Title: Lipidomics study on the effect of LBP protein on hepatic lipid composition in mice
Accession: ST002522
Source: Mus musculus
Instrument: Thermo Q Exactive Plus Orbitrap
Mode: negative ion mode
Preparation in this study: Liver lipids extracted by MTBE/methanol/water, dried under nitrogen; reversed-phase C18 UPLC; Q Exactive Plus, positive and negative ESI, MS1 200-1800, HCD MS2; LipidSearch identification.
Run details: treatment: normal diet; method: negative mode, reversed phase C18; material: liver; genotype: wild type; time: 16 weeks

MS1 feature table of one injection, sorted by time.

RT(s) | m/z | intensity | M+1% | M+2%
376 | 582.877 | 2.3e5 | - | -
376 | 867.513 | 1.3e5 | 54 | -
376 | 322.902 | 1.3e5 | - | -
376 | 283.262 | 1.1e5 | - | -
376 | 402.882 | 8.6e4 | - | -
376 | 452.860 | 6.4e4 | - | -
376 | 495.218 | 6.3e4 | - | -
376 | 901.539 | 5.6e4 | - | -
376 | 447.906 | 4.2e4 | - | -
376 | 770.795 | 4.2e4 | - | -
376 | 232.930 | 4.0e4 | - | -
378 | 915.593 | 1.0e5 | 60 | -
378 | 961.600 | 8.5e4 | 71 | -
378 | 951.571 | 8.4e4 | 60 | -
378 | 672.855 | 5.1e4 | - | -
378 | 245.101 | 3.8e4 | - | -
380 | 560.432 | 1.7e5 | - | -
380 | 579.387 | 1.1e5 | 38 | -
382 | 885.485 | 1.8e5 | 65 | -
382 | 953.473 | 8.9e4 | - | -
382 | 452.845 | 5.9e4 | - | -
382 | 1021.460 | 4.5e4 | - | -
382 | 515.893 | 4.3e4 | - | -
382 | 203.091 | 4.2e4 | - | -
383 | 254.915 | 2.0e5 | - | -
384 | 311.932 | 5.1e4 | - | -
384 | 201.148 | 4.8e4 | - | -
384 | 754.821 | 4.7e4 | - | -
384 | 331.174 | 3.9e4 | - | -
386 | 226.964 | 1.5e5 | - | -
386 | 536.881 | 8.7e4 | - | -
386 | 634.821 | 7.7e4 | - | -
386 | 523.086 | 5.7e4 | - | -
386 | 855.498 | 5.2e4 | - | -
386 | 588.821 | 4.9e4 | - | -
386 | 328.901 | 4.5e4 | - | -
386 | 514.816 | 4.4e4 | - | -
386 | 292.042 | 4.0e4 | - | -
386 | 646.852 | 3.8e4 | - | -
387 | 244.886 | 5.4e4 | - | -
387 | 249.962 | 4.7e4 | - | -
387 | 923.500 | 4.5e4 | - | -
388 | 505.329 | 3.3e5 | 32 | -
388 | 587.236 | 1.3e5 | - | -
388 | 379.080 | 5.6e4 | - | -
388 | 495.301 | 4.1e4 | - | -
388 | 608.806 | 3.9e4 | - | -
390 | 790.561 | 1.2e5 | 63 | -
390 | 672.445 | 5.4e4 | - | -
390 | 511.850 | 3.9e4 | - | -
391 | 832.533 | 1.7e5 | 40 | -
391 | 672.793 | 4.7e4 | - | -
391 | 255.195 | 4.4e4 | - | -
391 | 470.869 | 3.9e4 | - | -
392 | 743.482 | 5.2e4 | - | -
392 | 901.533 | 4.0e4 | - | -
394 | 734.825 | 5.3e4 | - | -
394 | 225.075 | 4.0e4 | - | -
395 | 582.806 | 4.3e4 | - | -
395 | 532.863 | 4.2e4 | - | -
398 | 512.875 | 4.9e4 | - | -
399 | 867.513 | 3.3e5 | 52 | 17
399 | 793.498 | 2.1e5 | 57 | -
399 | 588.833 | 5.4e4 | - | -
399 | 215.024 | 4.7e4 | - | -
399 | 566.900 | 3.8e4 | - | -
401 | 609.518 | 1.4e5 | 32 | -
401 | 843.513 | 1.3e5 | 61 | -
401 | 507.872 | 5.1e4 | - | -
402 | 691.424 | 1.5e5 | - | -
402 | 393.891 | 6.2e4 | - | -
403 | 854.493 | 9.5e4 | - | -
403 | 819.512 | 5.3e4 | - | -
405 | 718.851 | 7.4e4 | - | -
406 | 458.877 | 6.9e4 | - | -
406 | 624.865 | 6.5e4 | - | -
406 | 323.976 | 3.9e4 | - | -
407 | 656.817 | 5.5e4 | - | -
407 | 520.832 | 4.8e4 | - | -
409 | 769.498 | 2.5e5 | 47 | -
409 | 390.889 | 9.6e4 | - | -
409 | 837.484 | 5.3e4 | - | -
409 | 820.566 | 4.7e4 | - | -
409 | 526.864 | 4.5e4 | - | -
409 | 460.327 | 4.0e4 | - | -
410 | 855.499 | 3.4e5 | 54 | -
410 | 650.864 | 1.2e5 | - | -
410 | 905.514 | 8.6e4 | 58 | -
410 | 724.803 | 5.6e4 | - | -
410 | 923.486 | 4.5e4 | - | -
410 | 724.868 | 4.5e4 | - | -
410 | 818.550 | 4.4e4 | - | -
410 | 312.873 | 4.2e4 | - | -
410 | 836.560 | 4.1e4 | - | -
410 | 406.878 | 4.1e4 | - | -
410 | 334.895 | 4.0e4 | - | -
410 | 303.143 | 4.0e4 | - | -
411 | 530.863 | 1.8e5 | - | -
411 | 436.874 | 1.3e5 | - | -
411 | 214.992 | 5.3e4 | - | -
413 | 420.904 | 5.6e4 | - | -
414 | 588.894 | 1.7e5 | - | -
414 | 368.887 | 1.4e5 | - | -
414 | 556.877 | 7.4e4 | - | -
414 | 498.912 | 5.5e4 | - | -
414 | 333.936 | 4.9e4 | - | -
415 | 520.907 | 2.9e5 | - | -
415 | 400.906 | 9.3e4 | - | -
415 | 843.513 | 8.2e4 | - | -
415 | 588.834 | 5.5e4 | - | -
415 | 901.540 | 5.4e4 | - | -
415 | 650.797 | 4.9e4 | - | -
415 | 506.858 | 4.7e4 | - | -
415 | 792.791 | 4.4e4 | - | -
415 | 586.816 | 4.1e4 | - | -
415 | 302.897 | 3.9e4 | - | -
415 | 796.795 | 3.9e4 | - | -
415 | 209.080 | 3.8e4 | - | -
417 | 618.474 | 1.6e5 | 43 | -
417 | 442.891 | 1.4e5 | - | -
417 | 468.893 | 1.1e5 | - | -
417 | 618.847 | 7.2e4 | - | -
417 | 780.822 | 4.2e4 | - | -
419 | 831.498 | 2.6e5 | 59 | -
419 | 830.493 | 1.2e5 | - | -
419 | 686.834 | 5.1e4 | - | -
421 | 869.528 | 9.0e4 | - | -
421 | 572.850 | 9.0e4 | - | -
421 | 604.868 | 6.1e4 | - | -
422 | 336.939 | 6.5e4 | - | -
422 | 240.927 | 5.2e4 | - | -
422 | 496.946 | 4.2e4 | - | -
423 | 692.851 | 4.8e4 | - | -
423 | 718.785 | 3.9e4 | - | -
425 | 949.502 | 8.7e4 | - | -
425 | 566.834 | 8.6e4 | - | -
425 | 656.881 | 8.6e4 | - | -
425 | 386.857 | 4.9e4 | - | -
425 | 511.849 | 4.1e4 | - | -
425 | 253.143 | 3.9e4 | - | -
426 | 923.485 | 7.1e4 | - | -
426 | 376.901 | 5.6e4 | - | -
426 | 255.122 | 4.8e4 | - | -
427 | 574.448 | 1.9e5 | - | -
427 | 598.850 | 1.4e5 | - | -
427 | 294.951 | 1.3e5 | - | -
427 | 616.458 | 1.3e5 | 45 | -
427 | 862.577 | 9.7e4 | - | -
427 | 795.513 | 8.5e4 | 53 | -
427 | 702.808 | 5.6e4 | - | -
427 | 708.824 | 5.4e4 | - | -
427 | 654.803 | 4.5e4 | - | -
427 | 385.936 | 4.3e4 | - | -
429 | 822.525 | 1.7e5 | 62 | 26
429 | 384.859 | 1.3e5 | - | -
429 | 704.447 | 9.3e4 | - | -
429 | 439.885 | 8.5e4 | - | -
429 | 430.925 | 7.9e4 | - | -
429 | 444.888 | 5.6e4 | - | -
429 | 317.949 | 5.1e4 | - | -
430 | 640.837 | 7.7e4 | - | -
430 | 404.879 | 5.7e4 | - | -
430 | 488.890 | 5.7e4 | - | -
430 | 395.906 | 3.9e4 | - | -
431 | 872.540 | 1.4e5 | 52 | -
433 | 887.500 | 2.8e5 | 50 | -
433 | 462.876 | 2.5e5 | - | -
433 | 276.797 | 1.7e5 | - | -
433 | 955.489 | 1.3e5 | - | -
433 | 238.930 | 1.2e5 | - | -
433 | 842.550 | 4.9e4 | - | -
433 | 219.843 | 4.6e4 | - | -
433 | 215.067 | 4.6e4 | - | -
434 | 324.252 | 4.0e4 | - | -
435 | 857.514 | 3.3e5 | 46 | 12
435 | 780.478 | 1.1e5 | 42 | -
435 | 925.501 | 7.8e4 | - | -
435 | 806.493 | 6.6e4 | 54 | -
435 | 588.687 | 6.0e4 | - | -
435 | 404.927 | 5.4e4 | - | -
435 | 215.986 | 4.2e4 | - | -
435 | 492.614 | 3.8e4 | - | -
437 | 845.528 | 6.2e4 | 66 | -
437 | 395.891 | 5.9e4 | - | -
437 | 214.949 | 4.9e4 | - | -
437 | 520.832 | 4.6e4 | - | -
437 | 363.940 | 3.9e4 | - | -
438 | 618.474 | 1.8e5 | 39 | -
438 | 922.556 | 1.2e5 | - | -
438 | 652.453 | 9.1e4 | - | -
438 | 743.482 | 8.5e4 | - | -
440 | 694.426 | 8.6e4 | - | -
440 | 262.878 | 6.5e4 | - | -
440 | 209.116 | 4.9e4 | - | -
441 | 1370.771 | 3.5e5 | 65 | 23
441 | 784.488 | 1.2e5 | 42 | -
441 | 1438.756 | 6.8e4 | - | -
441 | 772.509 | 4.1e4 | - | -
442 | 916.527 | 1.5e5 | 70 | -
442 | 794.503 | 7.2e4 | - | -
442 | 214.952 | 5.1e4 | - | -
442 | 985.517 | 4.9e4 | 84 | -
442 | 638.827 | 4.2e4 | - | -
444 | 306.917 | 1.6e5 | - | -
444 | 362.938 | 1.5e5 | - | -
444 | 704.447 | 1.4e5 | - | -
444 | 901.539 | 9.0e4 | - | -
444 | 688.452 | 5.5e4 | - | -
444 | 380.711 | 5.4e4 | - | -
444 | 279.855 | 5.1e4 | - | -
444 | 919.531 | 4.6e4 | - | -
445 | 869.514 | 1.2e5 | 46 | -
445 | 215.024 | 5.3e4 | - | -
445 | 587.236 | 4.4e4 | - | -
446 | 831.499 | 1.3e5 | 45 | -
446 | 745.498 | 7.4e4 | - | -
446 | 486.349 | 6.2e4 | - | -
446 | 453.923 | 4.5e4 | - | -
446 | 594.851 | 4.3e4 | - | -
446 | 724.868 | 4.3e4 | - | -
448 | 374.904 | 1.2e5 | - | -
448 | 821.528 | 8.2e4 | - | -
448 | 735.473 | 5.9e4 | - | -
449 | 1151.699 | 2.0e5 | 63 | -
449 | 504.862 | 1.2e5 | - | -
449 | 890.512 | 1.1e5 | - | -
449 | 308.914 | 6.7e4 | - | -
449 | 1167.692 | 6.2e4 | 71 | -
449 | 536.819 | 4.3e4 | - | -
450 | 367.904 | 1.8e5 | - | -
450 | 866.511 | 8.2e4 | 66 | -
450 | 934.498 | 4.6e4 | - | -
450 | 314.930 | 4.4e4 | - | -
450 | 472.914 | 4.3e4 | - | -
450 | 207.101 | 4.0e4 | - | -
452 | 719.530 | 1.5e5 | - | -
452 | 510.878 | 1.1e5 | - | -
452 | 285.906 | 6.6e4 | - | -
452 | 503.878 | 5.6e4 | - | -
452 | 630.474 | 4.9e4 | - | -
452 | 411.878 | 4.9e4 | - | -
453 | 769.498 | 2.8e5 | 46 | -
453 | 435.891 | 9.6e4 | - | -
453 | 225.111 | 6.1e4 | - | -
453 | 837.485 | 5.0e4 | - | -
453 | 223.096 | 3.9e4 | - | -
454 | 949.501 | 2.6e5 | 76 | -
454 | 960.515 | 1.9e5 | 55 | -
454 | 1017.488 | 1.8e5 | 47 | -
454 | 694.426 | 1.7e5 | - | -
454 | 1028.503 | 9.6e4 | 62 | -
454 | 1085.474 | 7.9e4 | - | -
454 | 814.513 | 7.6e4 | - | -
454 | 215.064 | 5.4e4 | - | -
454 | 240.869 | 4.5e4 | - | -
454 | 275.112 | 4.4e4 | - | -
454 | 275.148 | 4.0e4 | - | -
454 | 256.861 | 3.8e4 | - | -
456 | 664.416 | 1.5e5 | - | -
456 | 332.919 | 7.2e4 | - | -
456 | 243.195 | 4.9e4 | - | -
456 | 262.136 | 4.8e4 | - | -
456 | 231.003 | 3.8e4 | - | -
457 | 966.543 | 2.3e5 | 58 | -
457 | 280.936 | 1.2e5 | - | -
457 | 901.539 | 1.1e5 | - | -
457 | 778.510 | 9.2e4 | - | -
457 | 229.872 | 6.9e4 | - | -
457 | 492.358 | 6.3e4 | - | -
457 | 228.159 | 4.5e4 | - | -
457 | 299.184 | 4.2e4 | - | -
457 | 223.132 | 4.1e4 | - | -
458 | 1052.502 | 1.6e5 | 55 | -
458 | 838.511 | 8.7e4 | - | -
458 | 1120.489 | 8.5e4 | - | -
458 | 978.498 | 8.2e4 | - | -
458 | 1114.470 | 7.1e4 | - | -
458 | 1046.485 | 6.4e4 | - | -
458 | 906.499 | 6.4e4 | - | -
458 | 212.135 | 5.0e4 | - | -
458 | 301.540 | 4.6e4 | - | -
458 | 273.133 | 4.3e4 | - | -
460 | 213.013 | 6.2e4 | - | -
460 | 271.153 | 3.9e4 | - | -
461 | 907.531 | 3.2e5 | 68 | -
461 | 839.504 | 1.1e5 | 75 | -
461 | 385.936 | 4.3e4 | - | -
461 | 303.143 | 4.2e4 | - | -
463 | 211.881 | 1.6e5 | - | -
463 | 813.534 | 1.1e5 | - | -
463 | 371.898 | 6.8e4 | - | -
463 | 354.955 | 4.5e4 | - | -
463 | 646.852 | 3.9e4 | - | -
464 | 964.450 | 2.8e5 | 43 | -
464 | 874.481 | 2.0e5 | 52 | -
464 | 632.490 | 1.5e5 | - | -
464 | 1032.438 | 1.3e5 | 56 | -
464 | 890.444 | 1.1e5 | 54 | -
464 | 578.865 | 7.5e4 | - | -
464 | 974.406 | 7.3e4 | - | -
464 | 926.441 | 7.1e4 | - | -
464 | 1100.424 | 6.9e4 | - | -
464 | 513.340 | 6.4e4 | - | -
464 | 215.163 | 4.8e4 | - | -
465 | 748.509 | 1.5e5 | 25 | -
465 | 299.917 | 1.2e5 | - | -
465 | 886.434 | 6.8e4 | - | -
465 | 520.848 | 5.8e4 | - | -
465 | 201.624 | 4.4e4 | - | -
465 | 296.229 | 3.7e4 | - | -
467 | 326.901 | 2.8e5 | - | -
467 | 922.478 | 9.4e4 | - | -
467 | 396.889 | 6.2e4 | - | -
467 | 344.133 | 5.1e4 | - | -
467 | 252.776 | 4.8e4 | - | -
467 | 225.958 | 4.0e4 | - | -
467 | 443.828 | 3.9e4 | - | -
467 | 820.566 | 3.8e4 | - | -
468 | 854.490 | 8.8e4 | - | -
469 | 866.511 | 1.7e5 | - | -
472 | 214.629 | 3.2e5 | - | -
472 | 214.385 | 3.0e5 | - | -
472 | 736.488 | 3.0e5 | - | -
472 | 955.483 | 2.6e5 | - | -
472 | 977.464 | 2.3e5 | - | -
472 | 377.083 | 2.2e5 | - | -
472 | 1093.412 | 2.0e5 | - | -
472 | 1123.443 | 2.0e5 | 62 | -
472 | 1191.431 | 1.7e5 | - | -
472 | 1197.447 | 1.7e5 | - | -
472 | 942.489 | 1.4e5 | - | -
472 | 243.060 | 1.3e5 | - | -
472 | 341.106 | 1.3e5 | - | -
472 | 1078.452 | 1.1e5 | - | -
472 | 1024.419 | 9.3e4 | - | -
472 | 209.080 | 7.4e4 | - | -
472 | 289.127 | 5.8e4 | - | -
474 | 306.935 | 2.2e5 | - | -
474 | 214.996 | 1.6e5 | - | -
474 | 469.018 | 1.5e5 | - | -
474 | 309.169 | 1.1e5 | - | -
474 | 971.496 | 1.0e5 | - | -
474 | 307.189 | 8.5e4 | - | -
474 | 316.034 | 8.5e4 | - | -
474 | 219.085 | 6.9e4 | - | -
475 | 1010.531 | 2.6e5 | 56 | -
475 | 983.457 | 2.4e5 | - | -
475 | 1009.468 | 1.4e5 | 84 | 70
475 | 227.091 | 9.1e4 | - | -
475 | 270.214 | 8.2e4 | - | -
478 | 821.530 | 2.4e5 | - | -
478 | 1028.502 | 1.8e5 | - | -
478 | 814.511 | 1.7e5 | - | -
478 | 1119.428 | 1.1e5 | - | -
478 | 943.491 | 1.1e5 | - | -
478 | 882.499 | 1.0e5 | - | -
478 | 239.127 | 6.7e4 | - | -
479 | 941.482 | 3.2e5 | - | -
479 | 220.882 | 3.1e5 | - | -
479 | 301.538 | 2.8e5 | - | -
479 | 1013.487 | 2.5e5 | - | -
479 | 1155.475 | 2.1e5 | - | -
479 | 1081.473 | 2.0e5 | - | -
479 | 1051.443 | 1.7e5 | - | -
479 | 221.133 | 1.5e5 | - | -
479 | 797.529 | 1.2e5 | - | -
479 | 288.934 | 1.1e5 | - | -
479 | 325.200 | 1.1e5 | - | -
479 | 213.075 | 9.7e4 | - | -
479 | 1035.477 | 7.2e4 | - | -
479 | 404.879 | 5.4e4 | - | -
480 | 910.500 | 2.0e5 | - | -
480 | 267.195 | 1.2e5 | - | -
480 | 241.024 | 9.1e4 | - | -
480 | 390.867 | 8.6e4 | - | -
482 | 208.379 | 1.4e5 | - | -
482 | 203.058 | 1.0e5 | - | -
482 | 266.149 | 9.9e4 | - | -
482 | 1070.412 | 7.4e4 | - | -
482 | 745.479 | 7.1e4 | - | -
482 | 232.930 | 5.4e4 | - | -
483 | 694.426 | 2.6e5 | 36 | -
483 | 850.480 | 2.0e5 | 65 | -
483 | 963.471 | 1.6e5 | - | -
483 | 891.472 | 1.4e5 | - | -
483 | 934.435 | 1.4e5 | - | -
483 | 1002.423 | 1.3e5 | - | -
483 | 1031.458 | 1.2e5 | - | -
483 | 866.446 | 1.2e5 | - | -
483 | 1008.437 | 1.0e5 | - | -
483 | 1053.448 | 5.9e4 | - | -
484 | 664.416 | 2.9e5 | - | -
484 | 440.886 | 1.1e5 | - | -
484 | 941.451 | 9.9e4 | - | -
486 | 719.483 | 2.3e5 | - | -
486 | 966.465 | 6.5e4 | - | -
486 | 241.179 | 5.7e4 | - | -
486 | 243.086 | 5.1e4 | - | -
486 | 371.898 | 5.0e4 | - | -
487 | 995.504 | 2.2e5 | - | -
